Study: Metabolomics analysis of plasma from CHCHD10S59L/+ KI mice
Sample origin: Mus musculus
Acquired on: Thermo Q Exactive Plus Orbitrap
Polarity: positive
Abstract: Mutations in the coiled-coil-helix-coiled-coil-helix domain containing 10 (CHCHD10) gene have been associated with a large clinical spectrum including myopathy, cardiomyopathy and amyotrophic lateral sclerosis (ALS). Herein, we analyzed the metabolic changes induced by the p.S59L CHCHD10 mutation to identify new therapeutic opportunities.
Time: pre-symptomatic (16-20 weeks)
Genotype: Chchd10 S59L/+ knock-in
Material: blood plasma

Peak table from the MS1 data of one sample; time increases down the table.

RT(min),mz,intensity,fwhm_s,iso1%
10.11,558.321,7.6e5,4,-
10.12,175.108,9.1e5,5,-
10.12,240.090,3.4e5,4,-
10.12,560.336,1.0e6,5,32
10.13,58.066,2.4e6,3,-
10.13,118.053,1.0e6,1,-
10.13,122.097,2.2e6,467,-
10.13,128.071,1.8e6,284,-
10.13,118.119,4.0e5,4,-
10.13,319.224,1.0e6,2,-
10.13,86.061,7.5e5,23,-
10.13,136.022,3.5e5,10,-
10.14,61.041,8.5e5,1,-
10.14,136.112,3.9e5,127,-
10.14,112.076,6.9e5,8,-
10.14,114.092,6.2e5,29,-
10.15,538.352,1.6e6,5,33
10.15,83.061,1.7e6,17,-
10.15,359.143,4.2e5,4,-
10.15,180.100,3.4e5,6,-
10.16,297.179,2.5e6,3,15
10.16,59.074,1.1e6,3,-
10.16,277.117,9.4e5,3,-
10.16,315.229,6.8e5,3,-
10.16,313.153,5.1e5,3,-
10.16,176.011,4.9e5,5,-
10.16,160.037,4.9e5,5,-
10.16,299.161,4.9e5,3,-
10.16,256.138,3.4e5,3,-
10.16,61.041,6.5e5,2,-
10.17,255.135,2.3e6,3,-
10.17,273.122,1.8e6,3,-
10.17,348.072,6.7e5,4,-
10.17,74.061,6.0e5,28,-
10.18,276.201,7.1e5,3,-
10.18,139.053,5.7e5,5,-
10.18,295.166,4.5e5,2,-
10.18,317.256,4.3e5,2,-
10.18,176.140,4.7e5,3,-
10.18,196.074,3.5e5,5,-
10.19,184.072,4.4e5,4,-
10.19,141.072,3.6e5,4,-
10.19,189.124,6.5e5,3,-
10.23,104.071,4.5e5,46,-
10.23,106.087,1.7e6,30,-
10.23,191.103,5.0e5,4,-
10.24,279.171,1.5e6,3,17
10.24,72.082,6.6e5,5,-
10.24,174.113,8.2e5,4,-
10.26,152.071,2.1e6,4,9
10.26,664.385,4.7e5,3,44
10.27,558.321,5.8e5,4,32
10.27,112.076,5.4e5,4,-
10.27,72.082,9.0e5,9,-
10.28,537.340,1.3e6,7,-
10.28,176.129,1.1e6,4,9
10.29,520.341,1.0e6,1,30
10.29,524.373,5.3e5,1,27
10.31,192.062,4.9e5,19,-
10.32,189.124,2.1e6,4,7
10.32,267.664,1.4e6,4,27
10.32,213.124,5.4e5,5,13
10.33,58.066,4.9e5,2,-
10.33,141.066,2.1e6,4,9
10.33,144.055,5.2e5,1,-
10.33,123.041,3.3e5,5,-
10.34,83.061,1.7e6,39,-
10.34,74.097,1.2e6,9,-
10.34,110.009,8.4e5,10,-
10.34,556.303,3.4e5,5,27
10.35,524.372,4.0e5,2,-
10.35,84.081,9.2e5,5,-
10.36,259.666,9.9e5,4,24
10.36,309.179,4.4e5,2,-
10.36,202.155,3.8e5,3,-
10.36,287.197,2.5e6,3,19
10.36,145.099,1.7e6,5,-
10.37,129.066,1.8e6,3,-
10.37,267.135,1.1e6,4,20
10.37,58.066,8.2e5,3,-
10.37,150.128,3.4e5,19,-
10.37,518.326,1.5e6,3,25
10.37,547.387,1.2e6,3,38
10.39,144.056,9.2e5,4,-
10.39,385.130,4.3e5,3,-
10.39,61.041,6.5e5,8,-
10.39,151.116,4.2e5,44,-
10.39,152.036,5.4e5,8,-
10.40,520.342,4.6e5,1,-
10.41,138.055,2.1e6,3,-
10.41,119.090,1.0e6,22,-
10.41,132.077,1.0e6,2,-
10.41,204.124,4.4e5,2,-
10.41,170.118,3.5e5,3,-
10.41,198.088,1.8e6,3,10
10.41,144.084,5.1e5,2,-
10.42,60.045,3.6e5,12,-
10.44,538.353,7.9e5,7,34
10.44,588.272,5.9e5,3,30
10.44,511.324,5.3e5,9,-
10.44,572.298,8.2e5,2,31
10.45,132.102,2.4e6,8,-
10.45,147.077,6.3e5,1,-
10.45,140.069,3.4e5,8,-
10.45,132.077,1.6e6,1,-
10.45,72.082,9.2e5,20,-
10.45,204.124,8.5e5,1,-
10.45,130.050,4.3e5,3,-
10.47,510.321,2.0e6,9,-
10.48,520.341,1.2e6,1,27
10.48,524.373,7.3e5,1,27
10.48,152.071,6.7e5,2,-
10.48,522.358,4.3e5,1,-
10.49,70.066,9.6e5,8,-
10.50,152.071,7.7e5,1,10
10.50,197.090,2.0e6,3,8
10.50,191.103,8.9e5,3,10
10.51,112.076,1.3e6,6,-
10.51,213.064,1.1e6,3,8
10.51,183.074,3.7e5,3,-
10.52,72.045,4.3e5,5,-
10.52,74.097,1.1e6,36,-
10.52,219.098,8.7e5,4,9
10.53,576.331,6.3e5,13,-
10.53,650.369,5.9e5,3,35
10.53,132.077,1.9e6,1,-
10.53,496.341,1.0e6,2,25
10.53,204.124,6.6e5,1,-
10.53,223.989,5.2e5,1,-
10.53,114.092,4.5e5,2,-
10.54,86.061,5.9e5,6,-
10.56,590.311,1.8e6,4,30
10.56,306.156,4.8e5,3,15
10.57,261.145,4.7e5,3,11
10.58,508.305,3.8e5,5,-
10.60,74.061,4.5e5,15,-
10.62,190.119,8.8e5,4,8
10.62,130.050,5.9e5,4,-
10.63,114.092,4.5e5,6,-
10.65,548.300,6.7e5,4,29
10.65,512.336,6.5e5,7,26
10.66,130.050,7.8e5,2,-
10.67,195.074,5.2e5,3,8
10.68,114.092,4.9e5,2,-
10.68,189.124,3.7e5,3,-
10.68,138.103,3.3e5,5,-
10.68,102.056,7.3e5,4,4
10.69,130.050,8.0e5,5,8
10.70,590.311,1.7e6,4,33
10.70,496.341,1.5e6,1,23
10.70,520.341,4.2e5,1,-
10.70,201.124,9.4e5,4,11
10.70,114.092,4.7e5,4,-
10.71,179.005,6.7e5,4,-
10.71,205.119,5.1e5,4,-
10.72,520.341,7.5e5,1,-
10.72,524.373,5.1e5,1,25
10.72,187.108,5.4e5,4,-
10.72,526.336,3.4e5,4,42
10.73,114.056,6.2e5,3,7
10.73,525.834,5.5e5,4,-
10.73,566.311,4.8e5,5,32
10.74,304.125,3.5e5,4,45
10.74,290.136,5.2e5,3,17
10.74,216.058,4.4e5,4,-
10.74,120.102,3.6e5,141,-
10.75,574.314,1.0e6,6,32
10.75,114.056,7.5e5,1,6
10.75,177.101,3.9e5,3,-
10.75,115.087,7.4e5,4,-
10.75,576.332,6.7e5,4,32
10.75,373.169,3.3e5,3,-
10.76,70.066,1.6e6,6,5
10.76,590.287,9.7e5,5,33
10.76,534.320,3.8e5,6,-
10.77,112.076,5.4e5,6,-
10.77,114.092,4.7e5,7,11
10.77,187.145,9.4e5,4,11
10.78,130.050,8.7e5,2,-
10.78,496.341,1.7e6,1,23
10.78,204.124,1.5e6,1,-
10.78,223.989,1.1e6,1,-
10.78,114.067,1.0e6,1,-
10.78,170.118,8.6e5,1,-
10.78,147.077,7.9e5,1,-
10.78,160.134,6.6e5,1,-
10.78,111.056,6.2e5,1,-
10.78,520.341,5.1e5,2,30
10.78,151.036,5.1e5,4,-
10.78,184.986,4.6e5,1,-
10.78,171.077,4.6e5,1,-
10.78,186.957,4.5e5,1,-
10.78,86.097,4.3e5,1,-
10.78,141.066,4.3e5,5,-
10.78,200.973,4.2e5,1,-
10.78,189.088,4.1e5,1,-
10.78,325.250,3.6e5,1,-
10.78,99.056,3.6e5,1,-
10.78,90.056,3.5e5,1,-
10.78,128.951,3.3e5,1,-
10.78,129.066,3.3e5,1,-
10.79,61.041,6.4e5,6,-
10.82,694.432,3.8e5,4,34
10.82,230.151,3.7e5,4,-
10.84,526.336,3.4e5,4,-
10.85,86.061,9.8e5,25,6
10.85,112.076,5.3e5,3,-
10.86,525.834,4.8e5,4,-
10.86,496.341,1.3e6,1,26
10.86,524.373,4.0e5,1,28
10.86,520.341,3.9e5,1,-
10.89,511.819,1.1e6,4,67
10.89,178.087,4.8e5,5,14
10.90,72.082,7.9e5,17,-
10.90,185.129,6.7e5,5,-
10.91,229.119,8.1e5,4,12
10.93,614.348,1.1e6,3,65
10.93,533.371,3.5e5,7,-
10.97,249.109,7.3e5,4,10
10.97,75.027,5.8e5,1,-
10.98,74.097,8.1e5,3,-
10.98,279.171,6.9e5,4,20
10.98,550.316,5.9e5,4,31
10.98,614.311,3.9e5,9,36
10.98,680.417,3.9e5,3,41
10.98,455.140,1.5e6,3,20
10.98,229.155,1.2e6,23,-
10.99,257.037,5.2e5,4,-
10.99,74.061,5.5e5,24,-
10.99,584.068,4.5e5,3,41
10.99,482.253,4.2e5,3,29
10.99,778.163,3.5e5,3,30
10.99,84.045,3.2e5,90,-
11.00,74.025,1.7e6,5,-
11.00,309.130,1.5e6,20,-
11.00,566.311,7.9e5,4,33
11.00,158.154,4.2e5,62,-
11.00,75.027,1.1e6,4,5
11.00,145.098,1.0e6,6,-
11.00,114.092,5.4e5,12,-
11.00,60.045,4.4e5,31,-
11.01,199.072,2.1e6,5,13
11.01,132.077,1.5e6,1,-
11.01,496.341,1.2e6,1,28
11.01,262.140,6.7e5,7,-
11.01,130.050,5.8e5,2,-
11.01,170.118,4.3e5,2,-
11.01,520.341,4.0e5,2,-
11.01,147.077,7.2e5,2,-
11.01,204.124,3.4e5,2,-
11.01,99.092,3.3e5,6,-
11.02,511.818,1.4e6,3,55
11.02,563.090,1.3e6,5,-
11.02,278.098,4.2e5,4,-
11.02,511.057,4.0e5,5,-
11.02,200.086,3.3e5,3,16
11.02,433.158,1.2e6,5,19
11.02,61.041,6.5e5,15,-
11.02,106.087,1.6e6,270,-
11.03,74.097,7.2e5,1,-
11.03,151.116,3.9e5,182,-
11.03,218.080,1.0e6,5,-
11.03,564.295,7.0e5,6,39
11.03,235.093,6.3e5,18,-
11.03,215.067,4.4e5,7,-
11.04,498.357,3.8e5,3,33
11.05,282.280,7.5e5,2,-
11.05,708.041,7.5e5,10,31
11.05,348.013,7.0e5,10,-
11.05,300.025,4.6e5,9,-
11.06,74.097,8.0e5,2,-
11.07,173.093,6.9e5,14,-
11.07,182.986,6.3e5,23,-
11.07,70.066,5.2e5,4,-
11.08,520.342,9.2e5,1,-
11.08,524.373,5.4e5,1,-
11.08,296.259,4.4e5,1,-
11.08,147.085,3.4e5,3,-
11.08,691.014,2.1e6,10,60
11.09,160.061,4.8e5,10,-
11.09,348.022,4.5e5,9,-
11.09,336.193,3.3e5,4,28
11.10,113.964,3.5e5,13,-
11.10,496.341,6.7e5,2,25
11.10,598.337,4.2e5,8,-
11.15,568.327,6.5e5,6,-
11.16,112.076,5.3e5,32,-
11.16,592.327,7.2e5,16,32
11.18,384.216,1.1e6,3,18
11.18,652.384,5.1e5,3,36
11.19,590.311,1.6e6,10,31
11.23,205.083,7.2e5,4,9
11.24,72.082,4.3e5,13,-
11.24,102.056,5.5e5,19,-
11.24,132.077,4.3e5,2,-
11.25,244.130,5.2e5,3,-
11.26,86.061,5.3e5,5,-
11.26,383.967,3.5e5,37,-
11.28,496.341,9.8e5,1,22
11.28,72.082,4.5e5,2,-
11.28,283.141,1.5e6,3,12
11.30,74.097,9.5e5,177,-
11.30,454.222,3.3e5,6,-
11.31,568.326,1.0e6,5,33
11.34,518.844,3.8e5,4,64
11.34,440.242,3.3e5,5,21
11.35,138.055,1.3e6,2,11
11.35,303.885,8.8e5,2,-
11.35,111.056,5.3e5,2,-
11.35,128.951,4.7e5,2,-
11.35,130.050,4.4e5,5,-
11.35,160.134,4.1e5,2,-
11.35,169.978,3.9e5,2,-
11.35,325.250,3.8e5,2,-
11.35,139.988,3.5e5,2,-
11.35,480.237,8.3e5,4,23
11.35,496.341,7.9e5,2,29
11.35,198.088,6.2e5,4,7
11.35,113.072,4.5e5,2,-
11.36,162.113,2.2e6,2,9
11.36,132.077,2.0e6,2,6
11.36,114.067,9.9e5,2,4
11.36,119.090,8.7e5,20,-
11.36,223.989,8.7e5,2,-
11.36,204.124,8.5e5,2,9
11.36,70.066,7.8e5,23,5
11.36,170.118,7.4e5,2,8
11.36,81.046,6.0e5,2,-
11.36,186.957,4.6e5,2,-
11.36,86.097,4.6e5,2,-
11.36,99.056,4.1e5,2,-
11.36,69.046,3.9e5,2,-
11.36,200.973,3.6e5,2,-
11.36,97.040,3.4e5,5,-
11.36,72.082,5.2e5,9,-
11.37,604.409,8.8e5,3,38
11.40,217.155,3.7e5,4,-
11.42,199.072,3.8e5,3,-
11.43,590.311,7.0e5,5,33
11.43,61.041,6.7e5,12,-
11.43,509.337,6.4e5,3,29
11.44,86.061,5.9e5,8,-
11.45,450.227,6.8e5,4,23
11.46,104.108,2.4e6,2,7
11.46,229.119,2.4e6,6,-
11.46,132.077,1.8e6,1,5
11.46,138.055,8.3e5,2,11
11.46,119.090,6.9e5,50,9
11.46,147.077,6.1e5,2,-
11.46,112.076,5.5e5,6,-
11.46,130.050,3.9e5,3,-
11.46,204.124,3.7e5,1,-
11.46,114.092,5.1e5,23,-
11.47,144.983,4.9e5,5,-
11.47,83.061,1.4e6,77,-
11.47,132.066,1.2e6,3,6
11.47,61.041,6.5e5,3,-
11.47,247.093,6.3e5,6,11
11.48,124.087,4.9e5,17,-
11.48,480.237,3.7e5,3,29
11.48,132.066,1.0e6,3,-
11.50,86.061,5.9e5,5,-
11.50,566.311,3.9e5,7,31
11.51,152.071,7.7e5,5,9
11.51,504.829,8.7e5,5,58
11.51,448.211,6.5e5,6,26
11.51,550.316,5.6e5,4,29
11.52,74.061,5.5e5,139,-
11.55,114.092,4.8e5,7,9
11.57,112.076,5.0e5,8,-
11.58,72.082,3.9e5,5,-
11.60,438.227,8.1e5,4,-
11.61,496.341,1.7e6,1,25
11.61,520.341,4.8e5,1,-
11.61,86.061,5.5e5,12,-
11.63,212.104,1.5e6,4,11
11.63,462.227,5.4e5,4,25
11.64,204.124,3.7e5,2,-
11.66,496.341,4.9e5,1,-
11.67,147.085,3.5e5,146,-
11.67,442.222,1.4e6,3,-
11.67,367.993,4.8e5,72,-
11.68,691.014,4.5e5,4,58
11.68,608.322,5.4e5,8,32
11.69,495.787,4.4e5,3,62
11.70,162.113,1.5e6,3,7
11.70,132.077,1.4e6,3,-
11.70,138.055,1.0e6,3,8
11.70,61.041,6.5e5,33,-
11.70,223.989,6.0e5,3,-
11.70,114.067,5.9e5,3,-
11.70,70.066,5.3e5,113,-
11.70,204.124,5.1e5,3,-
11.70,303.885,4.9e5,3,-
11.70,170.118,4.6e5,3,-
11.70,81.046,4.5e5,3,-
11.70,111.056,4.5e5,3,-
11.70,143.082,3.8e5,3,-
11.70,147.077,3.5e5,3,-
11.70,113.072,3.3e5,3,-
